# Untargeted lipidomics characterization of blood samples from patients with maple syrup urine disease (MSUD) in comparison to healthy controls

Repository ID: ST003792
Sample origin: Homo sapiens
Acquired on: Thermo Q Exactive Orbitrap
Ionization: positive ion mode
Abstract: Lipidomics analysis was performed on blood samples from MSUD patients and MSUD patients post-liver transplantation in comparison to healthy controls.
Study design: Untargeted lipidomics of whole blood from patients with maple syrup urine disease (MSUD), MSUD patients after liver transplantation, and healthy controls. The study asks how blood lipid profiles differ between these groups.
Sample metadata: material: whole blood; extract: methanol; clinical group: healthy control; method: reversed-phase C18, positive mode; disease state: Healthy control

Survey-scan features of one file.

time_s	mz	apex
5	301.1411	8.8e3
5	240.1806	7.2e3
6	139.1118	8.1e3
6	267.1955	7.8e3
6	191.1795	7.0e3
7	396.3110	8.8e3
7	253.2163	8.8e3
8	281.2476	7.1e3
8	168.1578	5.9e3
8	647.4588	7.6e3
9	300.2533	7.3e3
9	156.1578	9.0e3
9	387.1802	7.7e3
13	186.1123	1.4e5
14	216.0147	2.7e5
14	205.0973	2.5e5
16	257.9927	2.4e5
16	208.9725	1.9e5
16	195.9773	1.7e5
17	406.8266	2.6e5
17	546.7885	2.5e5
17	210.8726	2.4e5
17	524.9089	2.3e5
17	510.9394	2.2e5
17	476.8509	2.1e5
17	493.1821	2.0e5
17	318.8344	2.0e5
17	526.9132	1.9e5
17	558.8550	1.9e5
17	446.9475	1.8e5
17	608.9151	1.7e5
17	612.9841	1.6e5
17	818.8401	1.5e5
17	312.8448	1.3e5
17	444.9112	1.3e5
18	736.8356	2.8e5
18	524.9520	2.7e5
18	470.8632	2.7e5
18	720.8627	2.7e5
18	418.8922	2.6e5
18	896.7952	2.6e5
18	816.8403	2.6e5
18	636.8112	2.6e5
18	684.7820	2.5e5
18	890.8054	2.4e5
18	768.7839	2.4e5
18	956.8355	2.2e5
18	146.0188	2.1e5
18	294.8551	2.0e5
18	1036.8384	2.0e5
18	718.8147	2.0e5
18	278.8808	2.0e5
18	506.8012	1.9e5
18	360.8840	1.9e5
18	466.9111	1.9e5
18	696.8507	1.8e5
18	808.9368	1.8e5
18	556.8368	1.8e5
18	155.7836	1.7e5
18	948.7646	1.7e5
18	946.7659	1.7e5
18	930.7882	1.6e5
18	572.8105	1.6e5
18	574.8285	1.6e5
18	411.2960	1.6e5
18	231.9885	1.5e5
19	516.8700	2.5e5
19	302.9046	2.4e5
19	238.9132	2.2e5
19	474.8348	2.1e5
19	286.9304	2.0e5
19	614.8470	2.0e5
19	808.8027	1.8e5
19	140.9363	1.7e5
19	482.8854	1.7e5
19	940.8613	1.6e5
19	484.9218	1.6e5
19	492.8244	1.5e5
19	384.9070	1.3e5
19	490.8082	1.2e5
20	209.0087	2.1e5
20	228.1957	1.3e5
22	278.9515	2.6e5
22	207.0505	2.6e5
22	193.0348	1.8e5
22	360.9553	1.7e5
22	376.9295	1.3e5
22	142.9479	7.1e4
23	351.1929	1.6e5
23	262.9777	1.4e5
23	191.0765	1.4e5
23	344.9808	1.1e5
23	130.0863	9.5e4
23	177.0609	8.4e4
23	330.2634	7.9e4
23	295.2266	7.7e4
23	347.1828	7.7e4
23	304.9221	7.5e4
23	288.9481	6.4e4
23	247.0037	5.3e4
23	309.1186	5.1e4
24	277.1046	1.2e5
24	280.9494	7.0e4
26	421.1984	2.1e5
26	263.0814	1.2e5
26	342.2636	5.0e4
26	225.0583	3.3e4
27	351.0990	1.3e5
27	289.1409	1.2e5
27	133.0971	1.1e5
27	317.1147	8.4e4
27	428.0365	5.6e4
27	267.0991	4.6e4
27	327.1201	3.1e4
27	315.1315	2.7e4
27	206.9819	2.6e4
28	574.2903	2.3e5
28	350.0151	1.1e5
28	137.0458	5.6e4
28	158.0402	4.8e4
28	440.3366	4.4e4
28	672.2669	4.1e4
28	309.1095	3.9e4
28	331.1514	3.7e4
28	315.0835	3.5e4
28	558.3167	3.3e4
28	275.1252	2.9e4
28	411.2681	2.8e4
28	175.1189	2.0e4
29	266.9664	1.9e5
29	269.1281	1.8e5
29	536.3344	1.8e5
29	572.2743	1.0e5
29	279.2316	9.6e4
29	469.1619	9.5e4
29	534.3183	8.4e4
29	346.0093	7.7e4
29	467.1676	5.3e4
29	283.0939	3.9e4
29	157.0455	3.2e4
29	381.2036	3.1e4
29	255.0991	2.9e4
29	297.1332	2.8e4
29	265.0833	2.4e4
29	317.1358	2.3e4
29	341.0032	2.1e4
29	364.9638	2.0e4
29	247.0941	1.9e4
29	293.1144	1.7e4
29	385.1978	1.7e4
29	293.1510	1.4e4
31	341.0699	8.9e4
31	368.2792	8.7e4
31	588.1882	8.3e4
31	476.2766	4.3e4
31	550.2325	3.6e4
31	350.0579	2.4e4
31	403.1876	2.1e4
31	285.1092	2.0e4
31	341.1357	1.7e4
31	142.0350	1.7e4
31	394.3013	1.6e4
32	502.3157	2.3e5
32	570.2455	1.4e5
32	344.2791	1.3e5
32	488.2995	9.9e4
32	460.2682	7.4e4
32	381.1095	5.7e4
32	500.2993	5.4e4
32	311.1251	4.9e4
32	353.0783	4.6e4
32	322.9926	4.1e4
32	349.0176	3.9e4
32	516.3313	3.7e4
32	499.1147	3.4e4
32	389.1719	3.3e4
32	261.1097	2.3e4
32	269.0783	2.3e4
32	235.0768	2.2e4
32	281.0784	2.1e4
32	271.2267	2.0e4
32	169.0373	1.8e4
32	311.0890	1.7e4
32	305.1360	1.6e4
32	335.1251	1.5e4
32	146.1176	1.4e4
33	233.0785	2.6e5
33	381.2508	2.5e5
33	343.2950	7.5e4
33	307.0832	4.5e4
33	560.3335	4.5e4
33	598.2899	4.0e4
33	277.0836	3.2e4
33	287.0889	2.1e4
33	273.1093	1.9e4
35	312.1589	9.1e4
35	352.2242	7.0e4
35	189.0523	6.9e4
35	350.1149	4.7e4
35	195.1015	4.0e4
